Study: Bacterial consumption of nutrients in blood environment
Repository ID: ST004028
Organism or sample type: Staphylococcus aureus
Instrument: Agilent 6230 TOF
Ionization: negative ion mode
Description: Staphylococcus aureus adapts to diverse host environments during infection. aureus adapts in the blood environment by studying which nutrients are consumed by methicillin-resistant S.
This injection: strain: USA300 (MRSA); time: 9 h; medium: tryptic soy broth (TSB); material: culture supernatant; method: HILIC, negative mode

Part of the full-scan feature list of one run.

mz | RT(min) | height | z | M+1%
1037.996 | 15.05 | 6.6e3 | - | -
168.948 | 15.05 | 6.0e3 | - | -
90.131 | 15.13 | 1.1e4 | - | -
424.904 | 15.18 | 5.4e3 | - | -
173.829 | 15.20 | 5.8e3 | - | -
174.979 | 15.23 | 8.3e3 | - | -
296.905 | 15.25 | 1.3e4 | - | -
269.130 | 15.25 | 6.5e3 | - | -
292.940 | 15.25 | 5.8e3 | - | -
252.983 | 15.31 | 7.0e3 | - | -
1021.629 | 15.33 | 7.7e3 | - | -
258.818 | 15.35 | 9.3e3 | - | -
236.963 | 15.36 | 9.3e3 | - | -
253.828 | 15.36 | 7.3e3 | - | -
298.904 | 15.36 | 6.7e3 | - | -
169.833 | 15.38 | 1.3e4 | - | -
296.909 | 15.38 | 1.2e4 | - | -
346.892 | 15.38 | 5.4e3 | - | -
168.835 | 15.40 | 3.3e4 | - | -
158.845 | 15.40 | 2.6e4 | - | -
315.832 | 15.40 | 1.5e4 | - | -
161.843 | 15.40 | 1.4e4 | - | -
236.966 | 15.40 | 1.1e4 | - | -
299.837 | 15.40 | 5.9e3 | - | -
168.951 | 15.40 | 5.6e3 | - | -
176.826 | 15.41 | 6.4e3 | - | -
317.830 | 15.43 | 1.1e4 | - | -
1021.655 | 15.43 | 7.3e3 | - | -
298.907 | 15.43 | 6.6e3 | - | -
172.830 | 15.45 | 3.8e4 | - | -
197.807 | 15.45 | 3.4e4 | - | -
259.815 | 15.45 | 3.2e4 | - | -
195.810 | 15.45 | 2.7e4 | - | -
238.858 | 15.45 | 2.0e4 | - | -
189.857 | 15.45 | 1.7e4 | - | -
199.804 | 15.45 | 1.7e4 | - | -
358.927 | 15.45 | 1.7e4 | - | -
239.828 | 15.45 | 8.6e3 | - | -
187.860 | 15.46 | 2.7e4 | - | -
175.980 | 15.46 | 1.6e4 | - | -
357.919 | 15.46 | 5.4e3 | - | -
166.832 | 15.48 | 1.5e4 | - | -
240.855 | 15.48 | 1.3e4 | - | -
335.062 | 15.53 | 7.6e3 | - | -
111.867 | 15.55 | 8.6e3 | - | -
98.959 | 15.55 | 5.6e3 | - | -
298.896 | 15.56 | 6.0e3 | - | -
132.919 | 15.58 | 6.1e3 | - | -
357.028 | 15.60 | 7.6e3 | - | -
103.974 | 15.61 | 9.4e3 | - | -
414.977 | 15.61 | 6.2e3 | - | -
249.962 | 15.63 | 2.0e4 | 1 | 25
154.972 | 15.63 | 1.1e4 | - | -
286.027 | 15.63 | 7.3e3 | - | -
198.961 | 15.63 | 6.4e3 | - | -
129.975 | 15.65 | 2.3e4 | - | -
218.960 | 15.65 | 1.4e4 | - | -
90.136 | 15.65 | 1.1e4 | - | -
153.973 | 15.66 | 7.1e3 | - | -
174.958 | 15.66 | 5.9e3 | - | -
1021.648 | 15.68 | 8.6e3 | - | -
222.883 | 15.68 | 5.9e3 | - | -
216.935 | 15.68 | 5.4e3 | - | -
164.941 | 15.70 | 1.6e4 | - | -
154.900 | 15.70 | 7.3e3 | - | -
168.949 | 15.70 | 5.7e3 | - | -
232.919 | 15.71 | 5.6e3 | - | -
91.577 | 15.73 | 6.0e3 | - | -
308.937 | 15.78 | 7.5e3 | - | -
280.833 | 15.81 | 5.3e3 | - | -
348.925 | 15.86 | 5.5e3 | - | -
111.860 | 15.88 | 8.5e3 | - | -
137.007 | 15.88 | 6.3e3 | - | -
357.022 | 15.91 | 7.5e3 | - | -
272.958 | 15.91 | 5.8e3 | - | -
342.933 | 15.91 | 5.7e3 | - | -
298.906 | 15.93 | 6.2e3 | - | -
258.819 | 15.93 | 6.1e3 | - | -
296.904 | 16.00 | 1.1e4 | - | -
274.948 | 16.01 | 1.6e4 | - | -
296.908 | 16.03 | 9.6e3 | - | -
154.896 | 16.03 | 7.2e3 | - | -
298.049 | 16.03 | 7.1e3 | - | -
298.901 | 16.03 | 6.3e3 | - | -
314.924 | 16.05 | 6.5e3 | - | -
192.938 | 16.06 | 7.3e3 | - | -
313.929 | 16.06 | 5.3e3 | - | -
154.895 | 16.25 | 7.0e3 | - | -
239.830 | 16.25 | 6.3e3 | - | -
212.927 | 16.25 | 5.4e3 | - | -
212.843 | 16.26 | 5.3e3 | - | -
171.065 | 16.28 | 6.5e3 | - | -
1022.785 | 16.30 | 5.4e3 | - | -
103.972 | 16.31 | 5.4e3 | - | -
308.935 | 16.35 | 6.1e3 | - | -
239.829 | 16.36 | 8.0e3 | - | -
164.934 | 16.40 | 9.3e3 | - | -
348.926 | 16.41 | 6.6e3 | - | -
264.936 | 16.50 | 8.0e3 | - | -
357.019 | 16.51 | 7.3e3 | - | -
